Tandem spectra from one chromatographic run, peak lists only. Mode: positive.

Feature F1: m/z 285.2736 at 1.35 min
**TALL, over 30%** 283.1507; 257.2618; 251.8860; 244.9945; 237.0083; 227.1014; 223.2074; 222.1412; 193.9875; 189.1671; 173.1658; 163.1486; 149.1437; 143.1057; 139.1199; 125.0961; 103.0765; 95.0887

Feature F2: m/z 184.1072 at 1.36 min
**TALL, over 30%** 184.1034; 168.9777; 143.9616; 141.9569; 113.9570; 105.0801; 97.9718
**MEDIUM, 5 to 30%** 150.0126; 117.9298

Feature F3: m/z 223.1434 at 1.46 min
**TALL, over 30%** 221.0747; 210.2213; 207.1738; 207.0564; 205.0281; 202.1148; 192.0355; 179.0631; 169.0863; 151.0699; 146.9981; 141.9605; 139.9639; 137.0643; 135.0447
**MEDIUM, 5 to 30%** 137.1179

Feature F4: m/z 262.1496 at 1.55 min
**TALL, over 30%** 245.0945; 244.1078; 243.1355; 242.9463; 224.1333; 221.1489; 219.0615; 219.0114; 209.9475; 204.0578; 198.1062; 177.9519; 177.0080; 174.9898; 172.9697; 145.0192; 133.0334; 128.9857

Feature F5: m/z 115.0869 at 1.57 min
**TALL, over 30%** 110.9791; 96.0499

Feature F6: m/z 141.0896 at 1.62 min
**TALL, over 30%** 141.0868; 122.0454; 121.9729; 105.9184

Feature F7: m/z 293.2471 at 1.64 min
**TALL, over 30%** 293.2440; 291.0799; 160.1362
**MEDIUM, 5 to 30%** 291.2236; 291.1858; 273.2130; 260.0270; 258.1498; 231.0169; 204.0091; 203.9324; 149.0197; 143.1247; 142.1230; 139.0401; 123.0460; 118.9955; 102.0897

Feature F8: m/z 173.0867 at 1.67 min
**TALL, over 30%** 170.9989; 156.0793; 155.1072; 153.0947; 143.0628; 141.9889; 141.0277; 132.0074
**MEDIUM, 5 to 30%** 144.0930; 137.0573

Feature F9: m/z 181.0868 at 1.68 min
**TALL, over 30%** 181.0834; 161.0051; 159.9715; 141.9589; 139.9663
**MEDIUM, 5 to 30%** 179.1137; 179.0125; 165.9875; 165.0913; 164.0471; 161.0683; 147.0464; 137.1034; 136.9292; 120.9071; 120.0813; 98.9761; 97.9679

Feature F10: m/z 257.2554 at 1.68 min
**TALL, over 30%** 257.2521; 255.1212; 255.0926; 200.0997; 159.0942
**MEDIUM, 5 to 30%** 255.2230; 239.1430; 209.0399; 202.1177; 162.9046; 123.9812
**SHORT, up to 5%** 181.8649

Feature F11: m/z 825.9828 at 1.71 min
**TALL, over 30%** 825.9827; 821.9799; 768.0229; 700.9915; 695.8320; 693.9381; 683.8047; 681.1271; 661.9886; 643.0219; 604.5054; 568.4682; 543.8668; 537.1210; 400.9591; 399.9038; 364.1882; 127.0491

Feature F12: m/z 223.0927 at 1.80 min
**TALL, over 30%** 223.0930; 176.1114; 109.9918; 97.9925
**MEDIUM, 5 to 30%** 205.9353; 205.0794; 204.9341; 183.9590; 179.9644; 165.9850; 165.9439; 164.9124; 163.0418; 161.9484; 143.9617; 101.0259; 100.9319; 95.0345

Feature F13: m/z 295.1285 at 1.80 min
**TALL, over 30%** 293.2426; 166.0815; 160.1336
**MEDIUM, 5 to 30%** 279.2395; 257.2427; 251.0245; 241.8801; 237.1125; 190.0193; 167.0919; 161.1491; 120.0838; 111.1154; 100.9919

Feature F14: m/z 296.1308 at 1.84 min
**TALL, over 30%** 294.2416; 277.1485; 275.2533; 240.0545; 239.2411; 235.0914; 232.1044; 215.0358; 196.9677; 177.1642; 169.0529; 166.0918; 165.0480; 161.1422; 139.0403; 136.0736; 126.1379; 120.0804

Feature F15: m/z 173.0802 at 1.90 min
**TALL, over 30%** 164.1771; 154.0961; 129.0511; 119.0172; 113.0940; 107.0850

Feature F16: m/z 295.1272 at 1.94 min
**TALL, over 30%** 160.1340; 120.0811
**MEDIUM, 5 to 30%** 295.1309; 293.2525; 293.1739; 257.2357; 249.1619; 237.0205; 187.0868; 167.0900; 166.0827; 162.0599; 161.1365; 160.9950; 149.0600; 136.0729; 133.0447; 117.0928

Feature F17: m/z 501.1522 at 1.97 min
**TALL, over 30%** 477.9238; 446.2409; 445.0688; 441.3106; 437.8849; 432.0202; 427.0459; 413.0357; 300.1045; 241.9543; 226.0469; 173.2130; 142.9319; 131.0027
**MEDIUM, 5 to 30%** 400.1902; 328.2148; 160.1716

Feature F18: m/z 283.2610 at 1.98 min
**TALL, over 30%** 283.2612; 274.9065; 269.8909; 267.0019; 265.2487; 261.0358; 257.2426; 248.2542; 225.1113; 221.0392; 193.9986; 176.9496; 167.1794; 156.1136; 137.0643; 113.0707
**MEDIUM, 5 to 30%** 277.2675; 223.0891

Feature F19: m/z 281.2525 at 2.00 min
**TALL, over 30%** 279.0965; 269.1591; 265.2552; 265.2131; 259.0685; 258.9884; 247.1173; 239.1609; 237.0083; 234.9783; 223.0913; 221.0392; 210.1203; 209.0802; 202.0215; 191.0275; 161.0910; 131.0984

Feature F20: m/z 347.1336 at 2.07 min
**TALL, over 30%** 185.0806
**MEDIUM, 5 to 30%** 330.0379; 317.1044; 271.1870; 268.0727; 239.0623; 223.0943; 183.1042; 180.1405; 157.0698; 156.0410; 154.0629; 153.0478; 144.0834; 139.0436; 128.0515; 125.0602; 90.1044

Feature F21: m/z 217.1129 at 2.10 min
**TALL, over 30%** 183.1003; 178.0525; 155.1056; 144.0811
**MEDIUM, 5 to 30%** 215.1231; 201.1157; 201.0128; 199.1661; 192.9687; 191.0466; 187.0652; 183.0261; 174.9921; 165.0273; 161.0051; 150.1442; 143.0699; 110.9728

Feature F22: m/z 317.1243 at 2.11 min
**TALL, over 30%** 315.2254; 282.1201; 251.0987; 225.0754; 223.1746; 209.0771; 197.0848; 195.0588; 194.0512; 185.0835; 182.0662; 167.0712; 167.0326; 153.0528; 152.0008; 115.9777; 109.0316; 102.0939

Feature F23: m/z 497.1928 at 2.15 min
**TALL, over 30%** 317.1328; 311.1259; 227.0905; 186.0837; 185.0804
**MEDIUM, 5 to 30%** 453.0731; 411.1973; 405.1220; 389.1948; 347.1226; 345.1241; 318.1274; 299.0745; 229.0994; 211.0907; 209.0744; 187.0870; 115.0366

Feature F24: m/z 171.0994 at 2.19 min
**TALL, over 30%** 171.0988
**MEDIUM, 5 to 30%** 169.0865; 169.0425; 162.9454; 155.0711; 153.0874; 151.0347; 149.0150; 137.0364; 132.9668; 132.0047; 130.9595; 127.0380; 112.0426; 110.9776; 95.1180; 95.0906; 89.9459

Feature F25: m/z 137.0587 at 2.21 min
**TALL, over 30%** 137.0614; 128.9856
**MEDIUM, 5 to 30%** 121.0892; 121.0406; 116.9637

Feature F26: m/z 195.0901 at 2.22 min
**TALL, over 30%** 195.0883; 193.0840; 192.9855; 151.0459; 148.9931; 138.0652; 137.0806; 135.0078; 122.9640; 119.0477; 103.8802; 97.1002
**MEDIUM, 5 to 30%** 150.9257; 149.1316; 140.0676; 100.9939

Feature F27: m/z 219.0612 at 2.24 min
**TALL, over 30%** 217.1333; 217.1071; 201.0101; 183.1017; 158.1042; 146.0370; 128.9811
**MEDIUM, 5 to 30%** 123.9392

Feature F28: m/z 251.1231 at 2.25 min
**TALL, over 30%** 251.1262
**MEDIUM, 5 to 30%** 249.1299; 249.1048; 224.0973; 221.2316; 218.1050; 206.0553; 205.9868; 191.0798; 189.0577; 139.1153; 117.9601; 116.9787; 95.9037
**SHORT, up to 5%** 218.2491

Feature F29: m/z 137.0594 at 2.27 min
**TALL, over 30%** 137.0579
**MEDIUM, 5 to 30%** 93.0353

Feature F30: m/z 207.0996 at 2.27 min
**TALL, over 30%** 188.8252; 187.0926; 183.0021; 170.0127; 169.0709; 165.9568; 152.0817; 149.0223; 128.9337; 118.9479; 117.0606
**MEDIUM, 5 to 30%** 133.0816

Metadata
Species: Homo sapiens
Acquired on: maXis
Study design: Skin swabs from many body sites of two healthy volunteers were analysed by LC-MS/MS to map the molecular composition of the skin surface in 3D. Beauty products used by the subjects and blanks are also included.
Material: skin swab
Extract: ethanol-water (1:1)
Method: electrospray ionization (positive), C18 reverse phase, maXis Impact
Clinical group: healthy
Dataset: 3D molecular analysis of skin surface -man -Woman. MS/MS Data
